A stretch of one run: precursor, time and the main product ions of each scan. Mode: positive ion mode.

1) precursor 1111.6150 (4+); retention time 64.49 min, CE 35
picco 355.0892: 37
picco 577.6423: 46
picco 617.4617: 99
picco 711.0206: 39
picco 765.6940: 94
picco 890.4382: 37
picco 932.7589: 38
picco 934.2977: 15
picco 944.7084: 55
picco 988.5852: 49
picco 1003.3380: 33
picco 1048.9125: 26
picco 1371.4180: 100
picco 1392.2128: 80

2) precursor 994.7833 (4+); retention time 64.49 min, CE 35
picco 678.5667: 24
picco 705.2878: 23
picco 765.3913: 14
picco 802.9707: 33
picco 849.8846: 24
picco 860.5786: 17
picco 872.5106: 15
picco 909.1331: 47
picco 913.2285: 100
picco 916.4677: 15
picco 958.1023: 15
picco 976.6422: 34
picco 977.5729: 16
picco 1026.4414: 19
picco 1078.4453: 25
picco 1080.3160: 97
picco 1129.5406: 45
picco 1186.3359: 55
picco 1214.7942: 75
picco 1220.4205: 50
picco 1369.2860: 48
picco 1487.0404: 16

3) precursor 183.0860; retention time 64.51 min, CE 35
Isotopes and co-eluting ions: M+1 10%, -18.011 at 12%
picco 128.9558: 11
picco 142.0024: 8
picco 146.9789: 61
picco 164.9531: 100

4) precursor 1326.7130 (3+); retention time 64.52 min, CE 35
picco 1008.4634: 8
picco 1026.5096: 9
picco 1121.4991: 5
picco 1127.5664: 5
picco 1215.0293: 12
picco 1220.6674: 10
picco 1238.5387: 8
picco 1264.7065: 6
picco 1369.6404: 79
picco 1370.4346: 21
picco 1419.1595: 46
picco 1419.9257: 9
picco 1462.3768: 7
picco 1475.2731: 27
picco 1476.0475: 69
picco 1525.4557: 6
picco 1568.7892: 7
picco 1604.1058: 5
picco 1616.9259: 34
picco 1617.6444: 100
picco 1690.5729: 10
picco 1748.4230: 8

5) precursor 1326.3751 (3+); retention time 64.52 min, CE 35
picco 725.3868: 4
picco 990.5190: 4
picco 1008.3475: 8
picco 1026.5256: 8
picco 1121.5551: 6
picco 1139.6060: 4
picco 1186.2064: 6
picco 1214.6116: 10
picco 1215.3013: 5
picco 1220.6348: 12
picco 1238.5891: 12
picco 1264.3313: 4
picco 1369.5614: 69
picco 1419.0858: 32
picco 1475.6227: 79
picco 1476.5703: 5
picco 1524.9244: 7
picco 1568.2552: 5
picco 1617.2980: 100
picco 1690.9160: 6

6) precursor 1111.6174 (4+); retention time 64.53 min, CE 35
picco 737.3569: 52
picco 760.9408: 46
picco 774.3028: 44
picco 787.5903: 17
picco 811.4419: 21
picco 884.6976: 41
picco 907.1611: 77
picco 978.0039: 62
picco 981.7805: 37
picco 1000.2284: 27
picco 1046.4312: 80
picco 1081.7715: 100
picco 1092.5385: 93
picco 1093.2749: 39
picco 1344.4440: 35
picco 1851.1349: 59

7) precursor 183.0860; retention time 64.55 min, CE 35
picco 129.0155: 10
picco 141.9197: 9
picco 147.0404: 60
picco 164.9808: 100

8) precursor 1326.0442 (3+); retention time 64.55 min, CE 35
picco 707.3806: 6
picco 743.4189: 5
picco 1006.7501: 6
picco 1008.3521: 6
picco 1026.3877: 10
picco 1214.9067: 12
picco 1220.6223: 9
picco 1238.4801: 9
picco 1239.7004: 6
picco 1369.2861: 27
picco 1369.9889: 72
picco 1418.9763: 21
picco 1419.6001: 22
picco 1462.3757: 5
picco 1475.4034: 32
picco 1476.0598: 68
picco 1568.7164: 5
picco 1603.9233: 9
picco 1616.5924: 5
picco 1617.3517: 100
picco 1618.0630: 25
picco 1691.0328: 9

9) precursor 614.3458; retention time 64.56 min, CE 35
picco 193.1570: 14
picco 317.3003: 16
picco 328.2311: 16
picco 384.2604: 15
picco 401.7485: 14
picco 411.2026: 21
picco 461.3367: 19
picco 462.4973: 17
picco 475.7670: 18
picco 480.3201: 18
picco 515.3903: 14
picco 544.7183: 16
picco 559.7981: 18
picco 565.1833: 17
picco 567.3481: 19
picco 569.3873: 41
picco 570.4225: 28
picco 575.6880: 19
picco 576.9456: 23
picco 595.1988: 43
picco 596.3355: 100
picco 597.4323: 22

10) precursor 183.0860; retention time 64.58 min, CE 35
picco 69.0413: 4
picco 129.0351: 11
picco 141.9868: 9
picco 147.0505: 61
picco 164.9557: 100

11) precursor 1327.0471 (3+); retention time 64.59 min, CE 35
picco 1008.3668: 8
picco 1026.5095: 10
picco 1215.3157: 11
picco 1220.5491: 11
picco 1238.6338: 11
picco 1239.7366: 9
picco 1369.6705: 56
picco 1370.3647: 50
picco 1370.9814: 16
picco 1406.1399: 11
picco 1419.2219: 29
picco 1419.8856: 26
picco 1462.5179: 28
picco 1475.8068: 56
picco 1476.5204: 59
picco 1477.2769: 7
picco 1525.7875: 10
picco 1604.2977: 35
picco 1617.3231: 62
picco 1618.1207: 100
picco 1691.3273: 10
picco 1748.8390: 10

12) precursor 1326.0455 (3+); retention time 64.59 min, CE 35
picco 990.6974: 5
picco 1006.7157: 7
picco 1026.5017: 8
picco 1080.1373: 4
picco 1103.5386: 4
picco 1121.1360: 5
picco 1139.5693: 7
picco 1202.4377: 6
picco 1214.9802: 11
picco 1220.4189: 8
picco 1238.5271: 9
picco 1369.3289: 86
picco 1418.9893: 28
picco 1475.5521: 72
picco 1481.6434: 4
picco 1568.4307: 6
picco 1608.0731: 4
picco 1616.9760: 100
picco 1618.9969: 4
picco 1690.3971: 12
picco 1748.0905: 6
picco 1752.4060: 4

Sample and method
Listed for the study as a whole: Petroselinum crispum, blank sample
Acquired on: LTQ-FT (Thermo Fisher Scientific)
This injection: tissue: shoot; treatment: cultivation shelf grown; organism: Petroselinum crispum
Data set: LC-MS analysis of parsley
Accession: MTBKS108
